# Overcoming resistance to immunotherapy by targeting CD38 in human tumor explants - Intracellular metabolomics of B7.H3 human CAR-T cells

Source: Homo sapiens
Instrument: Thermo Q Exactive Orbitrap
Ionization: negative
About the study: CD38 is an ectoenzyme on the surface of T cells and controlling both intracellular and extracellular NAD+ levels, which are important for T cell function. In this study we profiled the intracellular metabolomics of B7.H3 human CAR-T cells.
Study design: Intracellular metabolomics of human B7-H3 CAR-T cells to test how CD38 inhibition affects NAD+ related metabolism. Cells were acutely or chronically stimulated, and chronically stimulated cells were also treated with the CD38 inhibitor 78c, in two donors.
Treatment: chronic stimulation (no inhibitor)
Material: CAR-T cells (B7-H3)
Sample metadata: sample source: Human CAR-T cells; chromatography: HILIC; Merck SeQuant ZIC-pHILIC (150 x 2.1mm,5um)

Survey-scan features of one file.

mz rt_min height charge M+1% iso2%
192.022 10.55 6.6e6 - - -
117.019 10.55 1.6e6 - - -
487.019 10.55 1.5e6 - - -
441.049 10.55 1.4e6 - - -
427.053 10.57 2.8e7 1 15 -
101.024 10.57 1.4e7 1 4 1
407.027 10.57 7.0e6 1 13 -
426.056 10.57 6.9e6 - - -
425.037 10.57 5.0e6 1 13 -
207.014 10.57 3.5e6 1 8 -
163.024 10.57 3.3e6 1 6 -
406.031 10.57 2.0e6 - - -
75.008 10.57 1.9e6 - - -
424.041 10.57 1.8e6 - - -
217.015 10.57 1.7e6 - - -
247.030 10.59 3.1e6 - - -
85.029 10.61 3.3e6 - - -
94.980 10.63 2.1e7 - - -
103.003 10.75 2.3e6 - - -
172.025 10.77 3.2e6 1 6 -
128.035 10.79 6.1e6 1 5 -
217.035 10.83 1.5e6 1 9 -
177.004 10.85 2.1e6 1 6 -
133.014 10.88 1.3e7 1 4 1
115.003 10.88 1.8e6 - - -
179.056 10.90 1.5e7 1 7 1
96.969 10.90 2.7e6 - - -
94.980 10.92 1.9e7 - - -
105.019 10.92 1.4e7 1 3 -
345.057 10.92 2.9e6 1 14 5
273.072 10.92 2.4e6 1 11 -
505.987 10.94 4.9e6 1 12 3
142.998 10.94 1.9e6 1 5 -
527.955 10.96 1.5e6 1 22 14
319.030 11.04 2.4e6 1 14 -
245.030 11.04 2.2e6 1 8 -
75.008 11.06 2.4e6 - - -
272.040 11.08 1.8e6 1 11 -
407.027 11.10 2.4e6 - - -
393.011 11.12 4.4e6 1 12 3
310.988 11.14 4.4e6 1 9 -
422.992 11.16 1.6e6 - - -
422.025 11.18 6.1e7 - - -
94.980 11.18 2.3e7 - - -
415.036 11.18 3.3e6 1 19 4
88.988 11.18 1.4e6 - - -
135.030 11.20 2.6e8 1 5 1
423.022 11.20 2.5e8 1 14 4
207.014 11.20 6.2e7 1 6 2
456.992 11.20 1.8e6 1 20 5
307.047 11.20 1.6e6 1 14 -
437.017 11.22 5.1e6 1 16 4
459.000 11.22 2.1e6 1 20 -
379.032 11.22 1.6e6 - - -
157.011 11.22 1.5e6 - - -
228.996 11.24 2.4e6 - - -
136.033 11.25 1.1e7 - - -
351.037 11.25 2.6e6 - - -
279.052 11.25 1.6e6 1 10 -
76.970 11.29 1.7e6 - - -
156.030 11.31 3.4e6 1 7 -
239.003 11.37 2.0e6 - - -
136.033 11.39 6.0e6 - - -
388.965 11.41 2.8e6 1 15 -
88.988 11.49 1.5e6 - - -
94.980 11.57 2.2e7 - - -
204.998 11.57 2.4e6 1 6 -
335.006 11.61 2.5e6 1 13 5
178.982 11.61 1.5e6 - - -
118.998 11.63 1.0e7 1 4 1
300.949 11.63 1.7e6 - - -
201.004 11.65 4.2e6 1 8 -
149.009 11.66 2.9e6 1 4 -
88.988 11.74 2.2e6 - - -
88.988 11.80 4.9e6 - - -
313.003 11.82 1.9e7 1 7 3
390.981 11.82 6.1e6 1 14 5
312.007 11.82 4.5e6 - - -
389.984 11.82 1.4e6 - - -
165.040 11.84 7.6e6 1 5 1
209.030 11.84 4.3e6 1 7 2
287.953 11.94 9.2e6 - - -
148.954 11.94 5.7e6 - - -
307.011 11.94 4.6e6 1 8 3
290.946 11.94 2.9e6 - - -
89.991 11.94 2.6e6 - - -
617.153 11.94 2.4e6 1 20 8
304.995 11.94 1.5e6 1 15 -
94.980 11.96 2.2e7 - - -
210.972 11.96 1.9e7 1 2 4
305.062 11.96 1.5e6 1 12 -
220.939 11.98 2.4e7 1 4 4
298.916 11.98 1.7e7 - - -
282.956 11.98 4.9e6 - - -
376.894 11.98 4.0e6 1 14 9
132.995 11.98 2.8e6 - - -
204.979 12.00 2.1e6 1 5 -
299.915 12.00 1.7e6 1 28 -
88.988 12.02 1.3e8 - - -
209.975 12.02 4.6e6 - - -
